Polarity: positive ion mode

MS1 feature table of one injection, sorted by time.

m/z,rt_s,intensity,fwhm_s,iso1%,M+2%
488.268,555,5.4e1,4,-,-
242.285,555,7.4e1,11,-,-
488.260,557,4.6e1,10,-,-
369.169,558,5.9e1,13,-,-
433.238,558,4.3e1,8,-,-
151.948,559,4.8e1,5,-,-
281.103,559,6.3e1,10,-,-
409.162,560,8.2e1,11,-,-
267.123,562,1.2e2,10,-,-
141.960,562,6.4e1,37,-,-
419.228,563,7.8e1,12,-,-
389.189,564,7.6e1,5,-,-
405.207,564,6.5e1,12,-,-
186.957,567,8.7e1,24,-,-
153.952,573,4.3e1,8,-,-
158.003,574,9.9e1,80,-,-
141.960,577,6.1e1,14,17,30
242.286,578,4.5e1,5,-,-
151.951,582,5.2e1,31,-,-
128.952,584,6.8e1,37,-,-
387.186,584,5.3e1,8,-,-
186.958,588,8.2e1,19,-,-
154.988,590,4.6e1,4,-,-
242.286,592,4.5e1,9,-,-
153.950,592,4.5e1,19,-,-
154.986,595,4.4e1,5,-,-
153.954,598,4.2e1,10,-,-
151.952,599,5.6e1,16,-,-
297.242,600,1.1e2,10,26,-
332.278,600,7.4e1,11,-,-
253.218,601,5.0e1,9,-,-
209.190,601,6.7e1,27,21,-
347.299,602,5.7e1,25,-,-
153.952,604,4.7e1,11,-,-
381.260,605,1.3e2,27,-,-
376.305,606,1.2e2,19,-,-
341.266,606,7.2e1,15,-,-
253.213,606,5.8e1,6,-,-
186.958,607,8.0e1,36,-,-
332.278,607,5.3e1,4,-,-
151.098,608,5.5e1,17,-,-
253.217,612,5.7e1,17,-,-
153.950,612,4.8e1,2,-,-
141.965,615,5.3e1,3,19,38
337.233,617,9.7e1,14,-,-
141.963,620,5.2e1,4,-,-
376.304,621,7.7e1,22,-,-
139.987,621,4.4e1,66,-,-
354.284,622,7.0e1,14,-,-
341.265,622,4.7e1,5,-,-
391.318,624,4.5e1,13,-,-
341.270,625,4.9e1,12,-,-
153.952,633,4.8e1,22,-,-
381.260,636,7.4e1,16,-,-
354.280,636,6.5e1,2,-,-
128.950,638,5.9e1,3,-,-
354.281,640,6.7e1,4,-,-
153.952,640,5.5e1,5,-,-
139.989,641,4.3e1,11,-,-
141.958,642,4.5e1,7,-,-
186.957,643,6.2e1,6,-,-
381.255,643,4.7e1,4,-,-
186.961,645,6.9e1,7,-,-
141.959,646,6.2e1,23,-,-
151.951,649,5.9e1,42,-,-
158.003,654,8.8e1,56,-,-
354.283,654,5.3e1,8,-,-
151.949,655,5.4e1,5,-,-
200.201,655,5.3e1,32,-,-
130.008,656,7.0e1,50,-,-
139.989,658,4.7e1,13,-,-
186.955,663,6.1e1,5,-,-
110.018,674,5.8e1,325,-,-
128.953,674,4.9e1,13,-,-
130.009,681,6.2e1,93,-,-
158.004,687,7.6e1,12,-,-
141.961,692,4.6e1,18,-,-
184.985,697,4.9e1,22,-,-
186.959,697,4.8e1,3,-,-
572.434,700,5.0e1,5,-,-
141.964,701,6.2e1,5,-,-
186.964,702,5.7e1,3,-,-
151.952,703,6.7e1,62,-,-
440.355,708,8.1e1,11,-,-
335.278,709,5.9e1,18,-,-
366.315,709,4.3e1,5,-,-
454.376,710,4.8e1,11,-,-
113.963,712,5.3e1,4,-,-
423.333,712,4.5e1,13,-,-
158.003,713,8.5e1,92,-,-
153.954,716,6.1e1,5,-,-
379.304,716,4.8e1,20,-,-
454.369,717,5.8e1,4,-,-
335.281,718,5.9e1,3,-,-
149.954,719,1.1e2,171,-,-
184.984,721,6.0e1,17,-,-
498.394,721,5.5e1,10,-,-
410.351,721,4.3e1,5,-,-
485.392,722,4.8e1,6,-,-
379.311,724,5.0e1,4,-,-
